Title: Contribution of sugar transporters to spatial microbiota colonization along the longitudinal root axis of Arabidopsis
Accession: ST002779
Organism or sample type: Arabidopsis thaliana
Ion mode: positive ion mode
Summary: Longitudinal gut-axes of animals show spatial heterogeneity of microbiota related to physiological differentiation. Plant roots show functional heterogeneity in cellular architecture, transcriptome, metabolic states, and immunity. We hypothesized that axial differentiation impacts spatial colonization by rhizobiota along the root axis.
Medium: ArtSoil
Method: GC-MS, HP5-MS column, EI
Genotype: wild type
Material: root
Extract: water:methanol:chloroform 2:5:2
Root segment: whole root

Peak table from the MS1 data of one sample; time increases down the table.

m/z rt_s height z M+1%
523.216 926 3.7e3 1 50
169.067 926 3.6e3 - -
102.047 926 3.4e3 - -
297.130 927 1.4e4 1 27
221.081 928 2.1e4 1 23
295.099 928 1.0e4 1 31
281.048 928 9.3e3 - -
207.030 928 9.7e3 1 19
140.030 928 7.8e3 - -
369.119 928 4.1e3 - -
282.047 928 3.5e3 - -
305.132 928 5.1e3 - -
246.109 928 3.7e3 - -
216.084 930 4.6e3 - -
201.128 930 3.1e4 1 17
185.097 930 2.7e4 1 16
143.051 930 2.7e4 1 13
69.068 930 2.4e4 1 12
76.026 930 2.2e4 - -
285.221 930 2.1e4 1 25
81.068 930 2.1e4 - -
77.022 930 2.1e4 - -
95.084 930 2.1e4 1 12
133.062 930 1.9e4 - -
61.010 930 1.9e4 1 9
67.053 930 1.7e4 - -
83.084 930 1.5e4 - -
98.071 930 1.5e4 - -
171.081 930 1.5e4 - -
116.028 930 1.5e4 - -
269.190 930 1.5e4 1 24
229.158 930 1.3e4 1 25
72.038 930 1.2e4 - -
187.112 930 1.2e4 - -
257.190 930 1.2e4 1 22
269.259 930 1.1e4 1 23
111.079 930 1.1e4 - -
159.081 930 9.6e3 - -
97.098 930 8.9e3 - -
69.031 930 8.2e3 - -
227.142 930 8.2e3 1 22
97.063 930 8.2e3 - -
99.063 930 7.4e3 - -
215.143 930 7.3e3 - -
109.099 930 7.0e3 - -
93.068 930 6.9e3 - -
84.056 930 6.8e3 - -
241.158 930 6.7e3 - -
213.128 930 6.7e3 1 25
173.096 930 6.3e3 - -
299.236 930 5.9e3 1 27
105.034 930 5.8e3 - -
172.092 930 5.7e3 - -
283.206 930 5.5e3 - -
195.172 930 5.4e3 - -
112.086 930 5.3e3 - -
199.112 930 5.0e3 1 24
83.048 930 4.5e3 - -
255.174 930 4.3e3 - -
74.017 930 4.2e3 - -
188.115 930 4.1e3 - -
111.110 930 4.1e3 - -
134.053 930 4.0e3 - -
107.084 930 3.9e3 1 15
71.084 930 3.6e3 - -
121.099 930 3.3e3 - -
135.114 930 3.3e3 - -
85.047 931 8.4e3 - -
271.202 931 8.3e3 1 28
157.067 931 7.4e3 1 17
91.053 931 3.9e3 - -
312.244 931 3.7e3 - -
101.005 931 3.3e3 - -
89.040 931 7.4e3 1 13
147.172 931 4.2e3 - -
244.120 931 4.2e3 - -
169.066 931 2.4e4 1 14
204.097 931 2.2e4 - -
243.119 931 1.7e4 - -
191.089 931 1.0e4 1 20
103.055 931 8.1e3 1 11
205.102 931 7.1e3 - -
331.151 931 6.3e3 - -
133.012 931 6.2e3 - -
332.159 931 5.4e3 - -
305.136 931 4.7e3 - -
162.051 931 4.2e3 - -
245.109 931 3.6e3 - -
271.115 931 1.7e4 1 25
191.088 931 1.1e4 1 19
229.104 931 3.6e3 - -
282.185 934 6.6e3 1 27
292.131 935 1.8e4 1 33
319.153 935 1.2e4 1 29
359.148 935 3.3e3 1 31
238.196 935 3.2e3 1 26
333.133 935 2.0e4 1 34
305.138 935 1.2e4 1 33
433.169 935 3.5e3 1 39
234.032 936 5.5e3 1 23
146.061 938 7.6e3 - -
236.107 938 3.4e3 - -
143.037 940 8.1e3 - -
144.043 940 7.4e3 - -
218.063 940 5.6e3 - -
305.129 940 4.9e3 - -
366.115 940 4.8e3 1 28
218.101 940 3.8e3 - -
116.049 940 3.6e3 - -
174.071 940 3.4e3 - -
232.078 940 5.9e3 1 22
127.025 940 3.3e3 - -
130.065 946 3.4e3 - -
333.134 948 1.9e4 1 33
129.040 948 6.7e3 - -
117.039 948 9.3e3 1 14
292.131 948 7.4e3 - -
143.052 948 4.4e3 - -
221.082 948 3.6e3 - -
193.067 948 3.5e3 - -
80.046 949 3.4e3 - -
67.053 949 3.9e3 - -
83.081 949 3.3e3 - -
122.095 949 7.2e3 - -
69.069 949 6.3e3 - -
136.111 949 6.1e3 - -
81.068 949 3.5e3 - -
100.022 950 1.4e4 - -
132.032 950 4.2e3 - -
200.065 950 3.3e3 - -
359.135 950 2.0e4 1 30
374.158 950 1.6e4 1 31
173.058 950 8.6e3 - -
101.049 950 7.3e3 - -
130.059 950 4.5e3 - -
174.051 950 3.9e3 - -
188.089 950 3.6e3 - -
261.112 950 8.0e3 - -
78.023 950 5.5e3 - -
171.073 950 3.4e3 - -
131.036 950 7.2e3 - -
187.071 952 3.6e3 - -
257.106 952 1.2e4 - -
232.112 952 7.8e3 - -
84.026 952 7.5e3 1 14
142.055 952 5.8e3 - -
216.084 952 4.8e3 - -
143.053 952 4.5e3 - -
116.049 952 4.5e3 - -
101.040 952 4.5e3 - -
114.034 952 3.4e3 - -
260.116 952 2.3e4 - -
74.045 952 2.2e4 - -
130.063 952 1.8e4 - -
202.067 952 1.5e4 - -
131.061 952 1.4e4 - -
158.057 952 1.2e4 - -
186.068 952 1.1e4 - -
89.038 952 8.8e3 - -
102.044 952 8.7e3 - -
132.057 952 8.4e3 - -
170.045 952 7.6e3 - -
128.049 952 7.1e3 - -
213.082 952 7.1e3 - -
171.055 952 7.1e3 - -
115.048 952 6.1e3 - -
188.085 952 5.5e3 - -
185.066 952 5.5e3 - -
203.074 952 3.9e3 - -
184.052 952 3.9e3 - -
172.047 952 3.8e3 - -
241.079 952 3.4e3 - -
157.064 952 3.4e3 - -
215.090 952 3.3e3 - -
145.050 952 3.1e3 - -
230.102 952 3.5e3 - -
127.034 952 3.5e3 - -
259.259 953 3.4e3 - -
383.148 953 6.7e3 1 32
221.079 953 3.7e3 - -
290.121 954 3.8e3 - -
437.198 954 8.6e3 - -
220.100 955 3.8e3 - -
100.056 955 3.3e3 - -
308.146 955 1.5e4 1 29
146.060 955 7.4e3 - -
243.115 956 6.7e3 - -
361.163 956 2.6e4 1 35
438.200 956 3.5e3 - -
323.117 956 7.2e3 - -
338.132 956 5.2e3 1 29
273.082 956 3.4e3 - -
322.124 957 1.3e4 - -
243.110 958 3.2e3 - -
262.084 958 8.1e3 - -
323.125 958 4.9e3 - -
233.052 958 3.9e3 - -
261.078 958 5.0e3 - -
207.065 958 6.4e3 - -
277.144 958 3.7e3 - -
103.056 958 1.5e4 - -
307.151 958 7.9e3 - -
351.126 958 4.2e3 - -
319.154 959 2.1e4 1 29
117.036 959 1.3e4 1 12
291.123 959 3.3e3 - -
205.104 959 2.1e4 - -
129.035 959 1.4e4 - -
157.066 959 8.6e3 - -
249.077 959 5.7e3 - -
306.143 959 4.8e3 - -
129.069 959 1.9e4 - -
73.123 959 1.3e4 1 7
219.104 959 1.3e4 - -
331.154 959 1.1e4 - -
305.138 959 9.1e3 - -
221.082 959 7.7e3 1 22
206.103 959 6.3e3 - -
229.105 959 5.9e3 - -
332.158 959 5.6e3 - -
245.109 959 4.8e3 - -
345.136 959 3.6e3 - -
169.066 959 3.1e4 1 14
271.115 959 2.3e4 1 24
243.120 959 2.3e4 1 23
191.090 959 1.6e4 1 18
133.013 959 8.3e3 - -
133.045 959 7.5e3 - -
143.051 959 5.9e3 - -
203.089 959 4.4e3 - -
163.093 959 3.6e3 1 21
159.028 959 3.4e3 - -
393.173 967 2.9e4 1 36
205.097 967 1.8e4 - -
321.147 967 1.6e4 - -
419.187 967 1.5e4 1 40
189.074 967 1.4e4 - -
143.051 967 1.4e4 - -
243.121 967 1.3e4 1 25
206.095 967 7.2e3 - -
215.090 967 6.2e3 - -
190.080 967 6.2e3 - -
230.112 967 6.0e3 - -
417.172 967 6.0e3 1 41
317.138 967 5.7e3 - -
150.052 967 5.7e3 - -
345.143 967 4.9e3 - -
135.044 967 4.1e3 - -
322.145 967 4.0e3 - -
309.138 967 3.9e3 - -
271.116 967 3.8e3 - -
81.033 967 3.7e3 - -
151.040 967 3.6e3 - -
231.100 967 3.2e3 - -
331.149 967 3.1e3 1 36
127.052 967 3.1e3 - -
291.124 967 3.1e4 1 33
131.035 967 2.3e4 1 16
293.136 967 1.4e4 1 28
343.154 967 1.4e4 1 34
612.295 967 8.5e3 1 54
157.066 967 8.1e3 - -
134.047 967 8.0e3 - -
177.075 967 7.6e3 - -
130.069 967 6.8e3 - -
78.023 967 5.7e3 - -
441.160 967 5.7e3 1 41
304.131 967 5.2e3 - -
203.087 967 5.2e3 - -
456.182 967 4.7e3 1 47
392.165 967 3.7e3 - -
161.080 967 4.4e3 - -
503.103 968 2.9e4 1 52
358.120 968 2.7e4 1 26
295.100 968 1.3e4 1 31
399.002 968 7.6e3 - -
489.053 968 6.2e3 1 44
339.036 968 5.7e3 1 33
279.070 968 3.8e3 1 27
400.002 968 3.4e3 - -
268.993 968 3.2e3 - -
248.988 968 3.2e3 1 29
207.032 969 3.1e4 1 21
415.033 969 2.6e4 1 39
400.983 969 2.0e4 1 42
266.999 969 1.6e4 - -
326.967 969 1.4e4 - -
460.950 969 1.1e4 1 46
577.121 969 9.9e3 1 58
324.986 969 9.6e3 1 36
534.968 969 9.1e3 1 50
265.022 969 7.1e3 - -
359.062 969 5.7e3 - -
327.966 969 4.8e3 - -
267.999 969 4.5e3 - -
284.047 969 4.2e3 - -
518.939 969 4.1e3 1 44
475.004 969 3.9e3 1 46
328.962 969 3.6e3 - -
458.972 969 3.6e3 1 44
532.986 969 3.3e3 - -
130.066 969 3.1e3 - -
217.095 971 3.4e3 - -
252.113 972 5.6e3 1 25
117.039 974 8.3e3 1 15
129.037 974 4.0e3 - -
327.268 974 3.9e3 1 22
217.091 975 3.4e3 - -
187.076 975 5.1e3 1 22
169.066 977 1.8e4 1 17
271.115 977 1.3e4 1 22
191.089 977 7.3e3 1 18
103.056 977 6.9e3 1 14
217.104 977 2.9e4 1 22
243.119 977 1.4e4 - -
129.070 977 1.1e4 - -
129.036 977 7.7e3 - -
117.036 977 6.4e3 - -
331.153 977 4.8e3 1 35
189.075 977 4.6e3 - -
133.013 977 4.4e3 - -
244.120 977 4.3e3 - -
134.043 977 3.7e3 - -
216.010 977 3.2e3 - -
229.105 978 4.5e3 - -
205.105 979 1.4e4 1 23
157.066 979 1.1e4 1 16
89.040 979 3.4e3 - -
262.126 979 3.2e3 - -
327.305 979 1.3e4 1 27
357.109 980 3.8e3 1 31
392.170 981 3.7e3 1 34
290.123 981 1.4e4 1 27
305.138 981 5.2e3 1 30
217.092 982 1.7e4 1 22
202.066 982 6.5e3 1 21
316.140 982 1.8e4 1 30
301.115 982 6.7e3 - -
204.098 985 7.5e3 - -
78.023 990 5.1e3 - -
205.104 991 6.0e3 1 23
319.154 991 1.9e4 1 29
217.101 991 7.2e3 - -
157.066 991 4.8e3 1 16
129.069 991 3.6e3 - -
117.037 991 3.2e3 - -
217.096 993 3.8e3 - -
221.082 994 1.8e4 1 21
281.048 994 8.6e3 1 30
295.100 994 7.8e3 - -
369.119 994 6.1e3 - -
355.067 994 4.5e3 1 39
207.031 994 8.6e3 1 22
217.099 1002 4.0e3 - -
361.165 1002 3.8e3 - -
95.084 1004 2.6e4 - -
262.226 1004 1.8e4 1 23
93.068 1004 1.4e4 - -
94.076 1004 1.2e4 - -
77.026 1004 1.0e4 - -
135.113 1004 1.0e4 - -
145.027 1004 9.8e3 - -
409.128 1004 9.4e3 1 35
150.104 1004 9.2e3 1 20
178.169 1004 8.8e3 - -
108.090 1004 6.6e3 - -
131.041 1004 6.0e3 - -
122.106 1004 4.8e3 - -
381.132 1004 3.5e3 1 39
143.051 1004 3.5e3 - -
72.038 1004 3.3e3 - -
108.055 1004 3.2e3 - -
129.035 1004 2.9e4 - -
80.060 1004 1.4e4 - -
82.075 1004 1.3e4 - -
121.099 1004 1.1e4 - -
96.091 1004 1.1e4 - -
109.099 1004 1.1e4 - -
69.069 1004 9.6e3 - -
68.060 1004 9.5e3 - -
107.084 1004 9.3e3 - -
149.127 1004 6.9e3 - -
83.083 1004 6.5e3 - -
78.035 1004 6.4e3 - -
135.077 1004 6.0e3 - -
131.079 1004 5.7e3 - -
145.058 1004 5.6e3 - -
97.098 1004 5.1e3 - -
61.010 1004 5.0e3 1 11
220.215 1004 4.8e3 - -
110.105 1004 4.8e3 - -
123.113 1004 4.8e3 - -
136.119 1004 4.4e3 - -
136.086 1004 4.0e3 - -
145.095 1004 3.9e3 - -
133.098 1004 3.8e3 - -
97.062 1004 3.8e3 - -
65.038 1004 3.6e3 - -
73.123 1004 3.5e3 1 10
66.044 1004 3.5e3 - -
